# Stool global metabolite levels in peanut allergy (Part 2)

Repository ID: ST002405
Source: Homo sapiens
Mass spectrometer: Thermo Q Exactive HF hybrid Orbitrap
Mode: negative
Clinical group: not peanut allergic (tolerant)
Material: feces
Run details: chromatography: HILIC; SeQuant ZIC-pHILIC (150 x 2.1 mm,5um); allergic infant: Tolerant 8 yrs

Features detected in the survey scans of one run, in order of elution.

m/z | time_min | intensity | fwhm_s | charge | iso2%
304.104 | 11.52 | 5.3e4 | 13 | - | -
193.071 | 11.52 | 4.6e4 | 19 | - | -
96.969 | 11.55 | 1.0e5 | 7 | - | -
270.062 | 11.55 | 4.9e4 | 12 | - | -
266.067 | 11.55 | 4.5e4 | 10 | - | -
74.993 | 11.57 | 6.7e4 | 20 | - | -
211.024 | 11.57 | 4.6e4 | 6 | - | -
215.056 | 11.59 | 1.9e5 | 18 | - | -
132.038 | 11.59 | 1.4e5 | 6 | - | -
178.043 | 11.59 | 1.4e5 | 14 | - | -
111.019 | 11.59 | 1.2e5 | 23 | - | -
233.066 | 11.59 | 8.2e4 | 27 | - | -
96.976 | 11.59 | 7.0e4 | 12 | - | -
89.039 | 11.59 | 4.5e4 | 24 | - | -
95.979 | 11.62 | 1.3e5 | 20 | - | -
203.056 | 11.62 | 9.3e4 | 11 | - | -
316.115 | 11.62 | 5.0e4 | 11 | - | -
145.627 | 11.64 | 1.4e5 | 8 | - | -
199.024 | 11.64 | 7.5e4 | 21 | - | -
88.024 | 11.64 | 5.9e4 | 35 | - | -
74.990 | 11.64 | 5.9e4 | 13 | - | -
303.072 | 11.64 | 5.6e4 | 16 | - | -
348.091 | 11.64 | 5.4e4 | 13 | - | -
191.019 | 11.64 | 5.1e4 | 12 | - | -
131.045 | 11.64 | 4.7e4 | 11 | - | -
143.071 | 11.64 | 4.6e4 | 11 | - | -
196.025 | 11.67 | 2.0e5 | 16 | - | -
115.076 | 11.67 | 1.4e5 | 14 | - | -
291.049 | 11.67 | 9.8e4 | 13 | - | -
148.043 | 11.67 | 9.4e4 | 20 | - | -
244.046 | 11.67 | 8.4e4 | 10 | - | -
176.056 | 11.67 | 7.5e4 | 17 | - | -
273.062 | 11.67 | 6.0e4 | 21 | - | -
133.038 | 11.67 | 5.7e4 | 6 | - | -
129.038 | 11.67 | 5.2e4 | 10 | - | -
148.060 | 11.70 | 1.7e5 | 13 | - | -
131.008 | 11.70 | 1.5e5 | 20 | - | -
145.981 | 11.70 | 1.2e5 | 7 | - | -
333.059 | 11.70 | 9.5e4 | 11 | - | -
146.027 | 11.70 | 9.0e4 | 13 | - | -
111.005 | 11.70 | 7.2e4 | 21 | - | -
253.035 | 11.70 | 5.8e4 | 10 | - | -
93.000 | 11.70 | 5.8e4 | 13 | - | -
337.063 | 11.70 | 5.7e4 | 17 | - | -
152.034 | 11.70 | 5.2e4 | 16 | - | -
107.888 | 11.70 | 5.1e4 | 11 | - | -
260.077 | 11.72 | 1.4e5 | 22 | - | -
186.025 | 11.72 | 1.4e5 | 18 | - | -
490.178 | 11.72 | 1.3e5 | 17 | 1 | -
146.109 | 11.72 | 1.3e5 | 11 | - | -
453.101 | 11.72 | 1.1e5 | 15 | - | -
188.962 | 11.72 | 1.0e5 | 15 | - | -
223.028 | 11.72 | 1.0e5 | 16 | - | -
355.088 | 11.72 | 9.7e4 | 28 | - | -
399.114 | 11.72 | 9.2e4 | 21 | - | -
222.977 | 11.72 | 8.8e4 | 10 | - | -
91.039 | 11.72 | 8.0e4 | 17 | - | -
317.135 | 11.72 | 7.3e4 | 11 | - | -
94.963 | 11.72 | 7.0e4 | 22 | - | -
239.077 | 11.72 | 6.6e4 | 15 | - | -
263.088 | 11.72 | 6.5e4 | 8 | - | -
103.058 | 11.72 | 6.2e4 | 13 | - | -
102.036 | 11.72 | 6.1e4 | 11 | - | -
262.093 | 11.72 | 5.9e4 | 14 | - | -
241.046 | 11.76 | 2.9e5 | 13 | - | -
174.077 | 11.76 | 2.7e5 | 15 | - | -
458.151 | 11.76 | 2.7e5 | 17 | 1 | -
273.073 | 11.76 | 1.5e5 | 10 | - | -
423.091 | 11.76 | 1.1e5 | 13 | - | -
280.020 | 11.76 | 9.4e4 | 16 | - | -
416.141 | 11.76 | 8.9e4 | 14 | - | -
169.030 | 11.76 | 8.8e4 | 16 | - | -
159.029 | 11.76 | 6.9e4 | 13 | - | -
331.046 | 11.76 | 6.7e4 | 13 | - | -
349.161 | 11.76 | 6.5e4 | 17 | - | -
162.040 | 11.76 | 6.4e4 | 11 | - | -
271.057 | 11.76 | 6.2e4 | 8 | - | -
257.077 | 11.76 | 6.1e4 | 14 | - | -
124.039 | 11.76 | 5.7e4 | 11 | - | -
247.093 | 11.78 | 1.4e5 | 12 | - | -
202.003 | 11.78 | 1.2e5 | 18 | - | -
307.067 | 11.78 | 9.3e4 | 17 | - | -
455.117 | 11.78 | 7.3e4 | 10 | - | -
245.078 | 11.78 | 6.6e4 | 26 | - | -
93.018 | 11.78 | 6.1e4 | 22 | - | -
276.109 | 11.78 | 6.1e4 | 13 | - | -
103.998 | 11.78 | 5.8e4 | 10 | - | -
145.659 | 11.78 | 5.8e4 | 10 | - | -
286.104 | 11.78 | 5.6e4 | 11 | - | -
193.017 | 11.78 | 5.3e4 | 16 | - | -
146.432 | 11.78 | 5.2e4 | 10 | - | -
224.023 | 11.81 | 2.5e5 | 15 | - | -
488.162 | 11.81 | 2.3e5 | 20 | 1 | -
131.061 | 11.81 | 2.1e5 | 18 | - | -
121.029 | 11.81 | 1.9e5 | 22 | - | -
101.060 | 11.81 | 1.7e5 | 22 | - | -
217.035 | 11.81 | 1.5e5 | 23 | - | -
280.103 | 11.81 | 1.4e5 | 15 | - | -
146.063 | 11.81 | 1.2e5 | 15 | - | -
246.007 | 11.81 | 1.1e5 | 19 | - | -
147.015 | 11.81 | 8.5e4 | 17 | - | -
224.067 | 11.81 | 7.9e4 | 11 | - | -
146.024 | 11.81 | 7.0e4 | 10 | - | -
92.021 | 11.81 | 5.8e4 | 38 | - | -
131.070 | 11.81 | 5.7e4 | 15 | - | -
129.019 | 11.81 | 5.6e4 | 24 | - | -
264.018 | 11.81 | 5.3e4 | 10 | - | -
208.020 | 11.81 | 4.5e4 | 15 | - | -
274.057 | 11.83 | 1.9e5 | 17 | - | -
145.627 | 11.83 | 1.6e5 | 9 | - | -
280.104 | 11.83 | 1.6e5 | 17 | - | -
146.465 | 11.83 | 1.5e5 | 18 | - | -
76.969 | 11.83 | 9.2e4 | 22 | - | -
182.046 | 11.83 | 9.0e4 | 25 | - | -
133.086 | 11.83 | 8.3e4 | 22 | - | -
98.024 | 11.83 | 8.0e4 | 19 | - | -
318.094 | 11.83 | 7.9e4 | 12 | - | -
129.055 | 11.83 | 7.3e4 | 14 | - | -
162.040 | 11.83 | 7.0e4 | 8 | - | -
303.120 | 11.83 | 6.9e4 | 13 | - | -
315.156 | 11.83 | 6.7e4 | 14 | - | -
117.074 | 11.83 | 5.4e4 | 35 | - | -
171.029 | 11.83 | 5.2e4 | 7 | - | -
343.124 | 11.86 | 1.8e5 | 34 | - | -
115.076 | 11.86 | 1.2e5 | 34 | - | -
96.969 | 11.86 | 7.1e4 | 15 | - | -
192.059 | 11.86 | 5.3e4 | 13 | - | -
117.055 | 11.86 | 4.6e4 | 10 | - | -
267.072 | 11.88 | 2.3e5 | 20 | - | -
111.019 | 11.88 | 1.5e5 | 17 | - | -
231.062 | 11.88 | 1.1e5 | 22 | - | -
95.979 | 11.88 | 1.0e5 | 13 | - | -
131.090 | 11.88 | 7.1e4 | 10 | - | -
99.044 | 11.88 | 6.0e4 | 15 | - | -
130.050 | 11.88 | 5.5e4 | 24 | - | -
125.035 | 11.88 | 5.3e4 | 27 | - | -
103.998 | 11.88 | 4.6e4 | 14 | - | -
93.034 | 11.90 | 2.3e5 | 50 | - | -
121.029 | 11.90 | 1.4e5 | 16 | - | -
91.039 | 11.90 | 7.2e4 | 8 | - | -
283.105 | 11.90 | 5.9e4 | 17 | - | -
75.008 | 11.90 | 5.5e4 | 23 | - | -
213.040 | 11.90 | 5.3e4 | 17 | - | -
137.024 | 11.90 | 4.5e4 | 8 | - | -
181.014 | 11.92 | 3.0e5 | 14 | - | -
142.050 | 11.92 | 2.1e5 | 17 | - | -
118.050 | 11.92 | 1.4e5 | 12 | - | -
185.994 | 11.92 | 1.0e5 | 16 | - | -
156.048 | 11.92 | 8.9e4 | 9 | - | -
103.039 | 11.92 | 6.8e4 | 17 | - | -
135.044 | 11.92 | 6.1e4 | 19 | - | -
146.998 | 11.92 | 5.5e4 | 13 | - | -
125.024 | 11.92 | 5.2e4 | 11 | - | -
125.035 | 11.92 | 5.0e4 | 25 | - | -
301.066 | 11.95 | 1.3e5 | 11 | - | -
318.131 | 11.95 | 1.2e5 | 18 | - | -
159.066 | 11.95 | 7.2e4 | 19 | - | -
129.055 | 11.95 | 6.4e4 | 8 | - | -
185.045 | 11.95 | 5.2e4 | 24 | - | -
498.147 | 11.95 | 4.9e4 | 6 | - | -
165.055 | 11.95 | 4.6e4 | 11 | - | -
144.975 | 11.97 | 1.9e5 | 11 | - | -
103.039 | 11.97 | 9.8e4 | 17 | - | -
173.045 | 11.97 | 8.9e4 | 8 | - | -
74.993 | 11.97 | 7.5e4 | 9 | - | -
133.027 | 11.97 | 5.7e4 | 7 | - | -
131.090 | 11.97 | 5.3e4 | 7 | - | -
476.162 | 11.97 | 5.1e4 | 10 | - | -
114.019 | 11.97 | 4.8e4 | 9 | - | -
259.046 | 11.99 | 3.1e5 | 21 | 1 | -
313.104 | 11.99 | 2.4e5 | 13 | - | -
146.997 | 11.99 | 1.6e5 | 15 | - | -
147.061 | 11.99 | 1.6e5 | 14 | - | -
290.088 | 11.99 | 1.4e5 | 21 | - | -
266.088 | 11.99 | 1.3e5 | 14 | - | -
287.050 | 11.99 | 1.2e5 | 11 | - | -
143.034 | 11.99 | 1.1e5 | 40 | - | -
276.072 | 11.99 | 9.5e4 | 37 | - | -
129.019 | 11.99 | 6.4e4 | 7 | - | -
125.024 | 11.99 | 6.1e4 | 7 | - | -
89.043 | 11.99 | 6.0e4 | 7 | - | -
134.960 | 11.99 | 4.7e4 | 19 | - | -
274.104 | 11.99 | 4.7e4 | 15 | - | -
444.136 | 12.02 | 1.5e5 | 17 | 1 | 9
218.013 | 12.02 | 1.4e5 | 15 | - | -
216.012 | 12.02 | 8.4e4 | 11 | - | -
163.024 | 12.02 | 7.1e4 | 11 | - | -
258.062 | 12.02 | 6.3e4 | 16 | - | -
115.002 | 12.02 | 4.9e4 | 21 | - | -
187.987 | 12.02 | 4.7e4 | 7 | - | -
234.062 | 12.04 | 1.9e5 | 37 | - | -
101.060 | 12.04 | 1.4e5 | 26 | - | -
118.050 | 12.04 | 1.3e5 | 10 | - | -
308.099 | 12.04 | 1.0e5 | 19 | - | -
271.046 | 12.04 | 1.0e5 | 15 | - | -
115.003 | 12.04 | 9.8e4 | 18 | - | -
227.023 | 12.04 | 8.9e4 | 17 | - | -
74.993 | 12.04 | 7.5e4 | 9 | - | -
90.027 | 12.04 | 5.6e4 | 26 | - | -
201.051 | 12.04 | 5.6e4 | 9 | - | -
249.098 | 12.04 | 5.2e4 | 28 | - | -
74.035 | 12.04 | 5.0e4 | 9 | - | -
189.040 | 12.06 | 1.5e5 | 21 | - | -
239.067 | 12.06 | 1.4e5 | 13 | - | -
162.048 | 12.06 | 1.4e5 | 31 | - | -
244.046 | 12.06 | 1.2e5 | 14 | - | -
245.066 | 12.06 | 6.9e4 | 28 | - | -
91.039 | 12.06 | 6.8e4 | 14 | - | -
203.002 | 12.06 | 6.6e4 | 13 | - | -
148.061 | 12.06 | 6.5e4 | 13 | - | -
199.024 | 12.06 | 6.3e4 | 18 | - | -
156.048 | 12.06 | 6.2e4 | 7 | - | -
212.056 | 12.06 | 4.4e4 | 24 | - | -
297.098 | 12.09 | 1.7e5 | 12 | 1 | -
246.062 | 12.09 | 1.1e5 | 41 | - | -
115.039 | 12.09 | 9.9e4 | 23 | - | -
259.119 | 12.09 | 5.4e4 | 11 | - | -
90.985 | 12.09 | 4.4e4 | 10 | - | -
159.029 | 12.11 | 3.1e5 | 24 | 1 | -
132.002 | 12.11 | 2.3e5 | 8 | - | -
249.061 | 12.11 | 2.1e5 | 17 | 1 | -
132.058 | 12.11 | 1.9e5 | 15 | - | -
205.071 | 12.11 | 1.9e5 | 15 | - | -
121.029 | 12.11 | 1.5e5 | 10 | - | -
163.007 | 12.11 | 1.4e5 | 14 | - | -
225.051 | 12.11 | 1.4e5 | 13 | - | -
228.051 | 12.11 | 9.5e4 | 21 | - | -
374.094 | 12.11 | 6.9e4 | 12 | - | -
230.067 | 12.11 | 6.4e4 | 15 | - | -
104.054 | 12.11 | 6.2e4 | 6 | - | -
163.024 | 12.11 | 6.1e4 | 12 | - | -
161.008 | 12.11 | 5.2e4 | 16 | - | -
131.071 | 12.11 | 4.6e4 | 5 | - | -
91.039 | 12.11 | 4.5e4 | 13 | - | -
188.986 | 12.13 | 2.2e5 | 12 | - | -
239.056 | 12.13 | 1.6e5 | 11 | - | -
168.030 | 12.13 | 1.6e5 | 13 | - | -
248.023 | 12.13 | 1.2e5 | 17 | - | -
253.119 | 12.13 | 1.1e5 | 15 | - | -
104.015 | 12.13 | 9.6e4 | 14 | - | -
214.048 | 12.13 | 8.2e4 | 13 | - | -
264.051 | 12.13 | 7.5e4 | 14 | - | -
253.093 | 12.13 | 6.8e4 | 11 | - | -
105.038 | 12.16 | 9.6e4 | 12 | - | -
108.042 | 12.16 | 8.2e4 | 15 | - | -
126.017 | 12.16 | 5.8e4 | 13 | - | -
188.056 | 12.16 | 5.7e4 | 10 | - | -
111.008 | 12.16 | 5.0e4 | 15 | - | -
144.027 | 12.16 | 4.8e4 | 6 | - | -
115.039 | 12.18 | 8.4e4 | 24 | - | -
95.979 | 12.18 | 7.1e4 | 21 | - | -
171.139 | 12.18 | 6.8e4 | 19 | - | -
190.036 | 12.18 | 6.3e4 | 11 | - | -
321.130 | 12.18 | 5.9e4 | 20 | - | -
144.975 | 12.20 | 2.5e5 | 26 | - | -
507.195 | 12.20 | 2.5e5 | 17 | 1 | -
117.041 | 12.20 | 1.1e5 | 5 | - | -
111.019 | 12.20 | 1.1e5 | 29 | - | -
247.093 | 12.20 | 9.8e4 | 14 | 1 | -
189.051 | 12.20 | 7.7e4 | 14 | - | -
446.152 | 12.20 | 7.0e4 | 11 | - | -
173.129 | 12.20 | 5.7e4 | 26 | - | -
119.034 | 12.20 | 5.5e4 | 38 | - | -
203.103 | 12.22 | 1.1e5 | 15 | - | -
222.077 | 12.22 | 9.4e4 | 16 | - | -
260.023 | 12.22 | 4.5e4 | 11 | - | -
237.084 | 12.24 | 4.9e4 | 13 | - | -
174.046 | 12.27 | 1.1e5 | 10 | - | -
113.023 | 12.27 | 1.0e5 | 18 | - | -
92.021 | 12.27 | 5.5e4 | 12 | - | -
196.070 | 12.29 | 2.1e5 | 15 | - | -
214.035 | 12.29 | 8.2e4 | 28 | - | -
85.029 | 12.29 | 7.9e4 | 13 | - | -
129.055 | 12.29 | 7.0e4 | 20 | - | -
138.019 | 12.29 | 6.8e4 | 24 | - | -
151.529 | 12.29 | 4.5e4 | 14 | - | -
101.023 | 12.32 | 2.1e5 | 31 | - | -
349.184 | 12.32 | 1.5e5 | 10 | - | -
369.104 | 12.32 | 1.4e5 | 20 | 1 | -
175.085 | 12.32 | 6.3e4 | 13 | - | -
116.972 | 12.32 | 6.2e4 | 16 | - | -
90.970 | 12.34 | 2.7e5 | 34 | - | -
103.039 | 12.34 | 1.4e5 | 12 | - | -
203.067 | 12.34 | 1.4e5 | 15 | - | -
87.008 | 12.34 | 1.2e5 | 42 | - | -
80.011 | 12.34 | 5.4e4 | 6 | - | -
117.998 | 12.34 | 5.1e4 | 15 | - | -
123.027 | 12.34 | 4.9e4 | 8 | - | -
135.044 | 12.34 | 4.8e4 | 17 | - | -
98.966 | 12.34 | 4.8e4 | 6 | - | -
117.296 | 12.34 | 4.4e4 | 13 | - | -
291.120 | 12.34 | 4.4e4 | 6 | - | -
121.029 | 12.37 | 1.8e5 | 14 | - | -
516.205 | 12.37 | 1.2e5 | 18 | 1 | -
166.054 | 12.37 | 9.2e4 | 23 | - | -
96.976 | 12.37 | 5.4e4 | 33 | - | -
489.146 | 12.40 | 2.5e5 | 19 | 1 | -
116.718 | 12.40 | 1.7e5 | 9 | - | -
117.319 | 12.40 | 1.6e5 | 8 | - | -
139.001 | 12.40 | 1.1e5 | 13 | - | -
295.067 | 12.40 | 8.8e4 | 13 | - | -
146.607 | 12.40 | 7.7e4 | 9 | - | -
147.453 | 12.40 | 7.6e4 | 13 | - | -
125.035 | 12.40 | 7.5e4 | 13 | - | -
243.062 | 12.40 | 6.2e4 | 6 | - | -
103.039 | 12.42 | 1.6e5 | 10 | - | -
245.114 | 12.42 | 1.5e5 | 13 | - | -
139.000 | 12.42 | 1.2e5 | 11 | - | -
85.028 | 12.42 | 1.1e5 | 23 | - | -
154.062 | 12.42 | 1.0e5 | 23 | - | -
176.056 | 12.42 | 8.9e4 | 15 | - | -
74.993 | 12.42 | 8.9e4 | 23 | - | -
110.984 | 12.42 | 8.8e4 | 7 | - | -
143.034 | 12.42 | 8.6e4 | 6 | - | -
459.135 | 12.42 | 8.1e4 | 16 | - | -
169.011 | 12.42 | 8.1e4 | 13 | - | -
91.039 | 12.42 | 7.5e4 | 19 | - | -
260.125 | 12.42 | 5.6e4 | 6 | - | -
165.055 | 12.42 | 5.1e4 | 10 | - | -
303.053 | 12.42 | 4.9e4 | 9 | - | -
221.066 | 12.45 | 1.3e5 | 46 | - | -
334.125 | 12.45 | 6.2e4 | 11 | - | -
172.024 | 12.45 | 5.8e4 | 9 | - | -
131.071 | 12.45 | 5.7e4 | 28 | - | -
471.136 | 12.45 | 5.3e4 | 17 | - | -
90.027 | 12.45 | 4.5e4 | 11 | - | -
335.146 | 12.47 | 1.0e5 | 20 | - | -
358.162 | 12.47 | 6.8e4 | 10 | - | -
130.022 | 12.47 | 6.1e4 | 5 | - | -
159.066 | 12.47 | 5.7e4 | 32 | - | -
232.046 | 12.47 | 5.7e4 | 12 | - | -
263.077 | 12.47 | 5.6e4 | 49 | - | -
131.090 | 12.47 | 5.1e4 | 6 | - | -
113.024 | 12.49 | 9.0e4 | 22 | - | -
134.961 | 12.49 | 6.8e4 | 21 | - | -
111.019 | 12.51 | 1.2e5 | 27 | - | -
342.112 | 12.51 | 9.0e4 | 41 | 1 | -
91.039 | 12.51 | 7.4e4 | 17 | - | -
118.050 | 12.51 | 6.7e4 | 10 | - | -
305.135 | 12.51 | 6.6e4 | 11 | - | -
103.050 | 12.51 | 5.1e4 | 13 | - | -
221.972 | 12.53 | 2.7e5 | 17 | 1 | -
119.023 | 12.53 | 1.1e5 | 5 | - | -
143.034 | 12.53 | 8.6e4 | 10 | - | -
231.051 | 12.53 | 5.6e4 | 15 | - | -
404.105 | 12.56 | 1.4e5 | 19 | 1 | -
74.993 | 12.56 | 1.0e5 | 5 | - | -
82.503 | 12.56 | 7.1e4 | 14 | - | -
157.014 | 12.56 | 7.0e4 | 14 | - | -
94.963 | 12.56 | 4.8e4 | 18 | - | -
300.084 | 12.56 | 4.7e4 | 14 | - | -
138.019 | 12.56 | 4.5e4 | 5 | - | -
87.008 | 12.58 | 1.4e5 | 36 | - | -
110.985 | 12.58 | 8.6e4 | 15 | - | -
91.039 | 12.58 | 7.2e4 | 16 | - | -
95.979 | 12.58 | 6.4e4 | 19 | - | -
495.112 | 12.58 | 5.6e4 | 13 | - | -
148.043 | 12.58 | 5.4e4 | 7 | - | -
216.135 | 12.58 | 4.9e4 | 16 | - | -
133.086 | 12.60 | 8.2e4 | 17 | - | -
330.131 | 12.60 | 5.7e4 | 17 | 1 | -
189.040 | 12.60 | 5.7e4 | 16 | - | -
96.976 | 12.60 | 4.5e4 | 11 | - | -
146.996 | 12.62 | 7.2e4 | 10 | - | -
154.062 | 12.62 | 6.2e4 | 57 | - | -
218.012 | 12.62 | 5.5e4 | 15 | - | -
172.025 | 12.62 | 4.7e4 | 25 | - | -
115.076 | 12.65 | 1.7e5 | 48 | - | -
313.141 | 12.65 | 8.2e4 | 16 | - | -
118.050 | 12.65 | 5.0e4 | 12 | - | -
138.019 | 12.65 | 4.8e4 | 40 | - | -
159.030 | 12.65 | 4.4e4 | 16 | - | -
145.045 | 12.67 | 1.1e5 | 5 | - | -
143.035 | 12.67 | 5.5e4 | 8 | - | -
99.008 | 12.67 | 4.8e4 | 9 | - | -
167.997 | 12.69 | 8.8e4 | 16 | - | -
487.131 | 12.72 | 5.4e4 | 14 | 1 | -
89.039 | 12.72 | 4.7e4 | 22 | - | -
102.055 | 12.74 | 8.4e4 | 25 | - | -
233.078 | 12.74 | 5.7e4 | 20 | - | -
259.046 | 12.76 | 2.8e5 | 25 | 1 | -
148.043 | 12.78 | 4.9e4 | 17 | - | -
144.982 | 12.80 | 1.1e5 | 6 | - | -
104.035 | 12.80 | 5.3e4 | 14 | - | -
166.957 | 12.80 | 5.0e4 | 33 | - | -
134.961 | 12.80 | 4.9e4 | 13 | - | -
111.019 | 12.82 | 1.1e5 | 24 | - | -
91.039 | 12.82 | 7.1e4 | 17 | - | -
116.017 | 12.82 | 6.1e4 | 13 | - | -
115.039 | 12.82 | 4.9e4 | 26 | - | -
329.109 | 12.84 | 2.1e5 | 17 | 1 | 4
121.029 | 12.84 | 1.8e5 | 29 | - | -
251.104 | 12.84 | 7.8e4 | 13 | 1 | -
161.009 | 12.84 | 7.4e4 | 12 | - | -
95.979 | 12.84 | 6.9e4 | 29 | - | -
204.099 | 12.84 | 6.1e4 | 14 | - | -
131.071 | 12.84 | 4.5e4 | 21 | - | -
133.086 | 12.86 | 9.0e4 | 12 | - | -
425.107 | 12.89 | 1.5e5 | 14 | 1 | 6
179.002 | 12.89 | 1.2e5 | 12 | - | -
